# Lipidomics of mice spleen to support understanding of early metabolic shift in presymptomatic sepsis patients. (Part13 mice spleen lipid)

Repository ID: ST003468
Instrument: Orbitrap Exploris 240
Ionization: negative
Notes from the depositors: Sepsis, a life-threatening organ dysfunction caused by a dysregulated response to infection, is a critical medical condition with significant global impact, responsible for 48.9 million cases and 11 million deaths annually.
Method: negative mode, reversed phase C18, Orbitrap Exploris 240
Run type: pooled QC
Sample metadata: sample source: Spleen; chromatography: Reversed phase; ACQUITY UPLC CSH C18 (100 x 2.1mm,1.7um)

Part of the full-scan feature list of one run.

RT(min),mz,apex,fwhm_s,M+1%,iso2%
3.28,627.029,4.8e5,5,-,-
3.28,625.105,4.7e5,4,-,-
3.28,623.108,4.6e5,4,-,-
3.28,513.072,4.6e5,3,-,-
3.28,695.111,3.4e5,3,-,-
3.28,635.060,3.4e5,5,-,-
3.28,1162.160,3.3e5,4,-,-
3.28,1236.177,3.1e5,5,-,-
3.28,227.495,3.0e5,5,-,-
3.29,663.995,2.8e6,5,43,24
3.29,607.137,1.5e6,5,-,-
3.29,668.033,9.2e5,5,54,-
3.29,1198.205,8.2e5,5,87,-
3.29,683.006,6.6e5,5,48,98
3.29,730.039,5.7e5,5,-,-
3.29,720.010,5.2e5,5,68,96
3.29,850.056,4.9e5,6,-,-
3.29,606.140,4.6e5,4,-,-
3.30,225.025,7.3e5,3,-,-
3.30,848.058,7.2e5,6,-,-
3.30,693.034,6.4e5,4,32,-
3.30,658.004,5.2e5,5,55,-
3.31,745.117,1.4e6,5,61,55
3.31,645.130,7.2e5,4,62,-
3.31,655.068,7.2e5,5,-,-
3.31,650.131,6.2e5,5,-,-
3.31,739.017,4.6e5,4,-,-
3.31,729.121,4.4e5,4,-,-
3.31,829.134,3.8e5,6,71,-
3.31,871.981,2.9e5,3,-,-
3.32,734.018,2.3e6,6,59,91
3.32,746.045,1.8e6,5,51,42
3.32,745.048,1.5e6,6,-,-
3.33,754.076,1.1e6,6,59,40
3.34,821.116,1.5e6,4,76,70
3.34,935.108,1.1e6,4,81,-
3.34,937.088,1.0e6,2,62,53
3.34,803.105,7.5e5,5,-,-
3.34,956.009,6.8e5,5,77,90
3.34,804.105,6.8e5,4,70,45
3.34,945.981,5.7e5,5,68,107
3.34,857.092,4.4e5,4,-,-
3.34,858.092,4.3e5,5,-,-
3.34,219.845,3.6e5,8,-,-
3.34,256.955,3.3e5,9,-,-
3.34,967.038,3.3e5,3,57,-
3.35,641.107,1.7e6,4,54,40
3.35,697.108,7.1e5,5,64,-
3.35,859.088,5.4e5,5,49,93
3.35,757.075,4.6e5,5,51,47
3.35,706.004,4.3e5,5,56,85
3.35,716.033,3.8e5,4,45,54
3.35,884.112,3.6e5,4,84,56
3.35,210.950,3.4e5,8,-,-
3.36,785.092,2.3e6,4,61,-
3.36,787.069,1.9e6,3,73,53
3.36,797.962,1.8e6,3,53,41
3.36,795.963,1.6e6,4,66,-
3.36,805.992,1.2e6,3,70,86
3.36,707.076,1.1e6,4,65,79
3.36,833.073,6.4e5,3,54,39
3.36,734.097,5.4e5,3,59,52
3.36,681.082,4.6e5,3,49,36
3.36,816.020,4.1e5,3,68,55
3.36,833.938,3.4e5,4,68,61
3.36,711.071,3.4e5,6,34,25
3.36,1398.117,3.2e5,3,-,-
3.36,831.941,3.1e5,3,55,-
3.36,843.967,3.1e5,3,68,46
3.42,630.007,9.2e5,3,53,89
3.42,634.002,3.5e5,3,-,-
3.42,235.926,2.8e5,25,-,-
3.43,621.111,2.6e6,3,47,36
3.43,640.036,1.2e6,3,53,63
3.43,535.134,1.0e6,3,-,-
3.43,650.065,4.4e5,3,-,-
3.44,744.048,2.8e6,3,-,-
3.44,754.076,1.3e6,3,59,-
3.44,645.131,7.6e5,3,-,-
3.44,646.131,5.1e5,3,-,-
3.44,537.133,4.0e5,3,-,-
3.45,297.047,2.3e6,5,-,-
3.45,373.045,1.3e6,3,22,-
3.45,519.104,6.0e5,4,-,-
3.45,298.047,5.4e5,4,-,-
3.45,683.135,3.9e5,5,-,-
3.45,684.135,3.2e5,5,-,-
3.45,1316.159,3.1e5,6,-,-
3.45,752.020,2.7e5,7,-,-
3.46,1115.211,2.4e6,3,69,74
3.46,1275.199,1.3e6,4,-,-
3.46,1274.199,7.9e5,5,-,-
3.46,807.155,5.8e5,3,-,-
3.46,670.116,5.8e5,6,-,-
3.46,699.106,5.2e5,6,57,64
3.46,299.044,4.0e5,4,-,-
3.46,795.089,4.0e5,5,77,-
3.46,771.112,3.7e5,5,65,-
3.46,447.063,3.6e5,5,-,-
3.46,491.090,3.5e5,3,-,-
3.46,696.149,3.3e5,5,67,-
3.46,814.014,3.1e5,5,-,-
3.46,299.026,2.8e5,5,-,-
3.47,717.105,2.8e6,4,62,54
3.47,589.070,2.6e6,4,57,35
3.47,1223.272,2.5e6,3,108,-
3.47,743.139,2.5e6,3,62,48
3.47,639.127,2.4e6,3,55,-
3.47,1207.260,2.1e6,3,59,42
3.47,595.099,1.6e6,3,59,45
3.47,1205.259,1.6e6,3,94,-
3.47,203.087,1.4e6,5,-,-
3.47,641.103,1.3e6,4,61,45
3.47,449.043,1.3e6,3,30,25
3.47,759.004,8.0e5,7,74,98
3.47,522.031,7.8e5,3,-,-
3.47,761.149,7.4e5,4,36,-
3.47,809.155,7.1e5,2,-,-
3.47,539.093,6.9e5,3,-,-
3.47,808.156,5.8e5,3,-,-
3.47,1249.229,5.6e5,4,119,-
3.47,701.027,5.6e5,5,-,-
3.47,651.041,5.4e5,3,-,-
3.47,203.074,5.2e5,5,-,-
3.47,702.028,4.8e5,4,-,-
3.47,1248.232,4.4e5,5,-,-
3.47,1233.259,3.9e5,3,-,-
3.47,1027.161,3.7e5,3,-,-
3.47,201.071,3.6e5,5,-,-
3.47,1099.198,3.5e5,3,-,-
3.47,495.049,3.4e5,5,-,-
3.47,797.010,3.0e5,5,80,-
3.47,1231.262,2.8e5,3,110,-
3.48,769.033,5.4e5,6,52,-
3.48,703.027,4.7e5,4,66,-
3.48,806.040,3.9e5,4,-,-
3.48,824.042,3.8e5,5,-,-
3.48,1261.152,3.5e5,3,112,-
3.48,694.055,2.8e5,5,-,-
3.52,579.070,4.7e5,3,44,-
3.52,804.013,3.6e5,3,62,-
3.52,669.121,3.3e5,3,-,-
3.52,626.271,3.2e5,3,-,-
3.53,1336.152,5.4e5,3,116,-
3.53,1284.240,3.8e5,3,103,61
3.54,759.987,3.0e6,3,65,74
3.54,734.097,9.8e5,3,52,41
3.54,770.016,9.7e5,3,65,50
3.54,731.062,7.0e5,5,-,-
3.54,1344.207,5.3e5,3,111,80
3.54,1396.119,5.1e5,3,105,-
3.54,759.076,3.9e5,3,73,72
3.54,713.068,3.9e5,6,-,-
3.54,1343.208,3.9e5,2,-,-
3.54,807.989,2.7e5,3,52,-
3.55,795.964,2.1e6,5,62,108
3.55,732.064,6.0e5,5,67,16
3.56,910.004,5.0e5,5,67,92
3.56,920.032,2.8e5,5,79,65
3.57,489.111,1.0e6,3,45,24
3.57,821.115,5.1e5,5,80,57
3.57,891.079,4.6e5,5,69,59
3.57,706.025,3.2e5,4,48,42
3.57,859.090,2.7e5,5,57,30
3.58,714.055,6.6e5,3,55,73
3.58,681.942,5.9e5,4,47,55
3.58,653.081,5.6e5,3,57,42
3.58,695.130,5.4e5,4,56,36
3.58,679.945,5.1e5,4,51,-
3.58,210.950,4.5e5,13,-,-
3.58,935.107,3.5e5,7,-,-
3.58,724.084,2.9e5,4,-,-
3.59,700.002,2.7e6,4,54,68
3.59,689.974,2.6e6,4,52,95
3.59,744.047,1.2e6,4,-,-
3.59,710.031,9.2e5,4,50,38
3.59,693.969,9.0e5,4,41,25
3.59,727.122,7.0e5,4,-,-
3.59,746.042,6.8e5,3,-,-
3.59,754.076,4.5e5,5,-,-
3.59,703.994,3.6e5,4,41,-
3.59,936.109,3.4e5,5,80,38
3.59,749.984,2.9e5,3,65,81
3.60,736.018,7.6e5,8,60,-
3.60,773.107,3.9e5,4,59,54
3.60,782.002,3.2e5,4,60,90
3.62,640.036,1.9e6,4,46,58
3.62,650.065,5.9e5,3,56,34
3.62,256.955,3.6e5,13,-,-
3.64,630.007,1.9e6,4,47,88
3.64,634.002,5.9e5,4,38,16
3.64,593.117,4.4e5,4,41,38
3.64,621.976,4.3e5,4,51,53
3.64,619.978,3.7e5,4,45,-
3.64,221.842,3.3e5,12,-,-
3.65,219.845,4.9e5,12,-,-
3.66,804.013,6.9e5,5,66,77
3.66,793.985,4.1e5,5,65,100
3.67,205.840,3.9e5,11,-,-
3.68,206.973,1.5e6,13,-,-
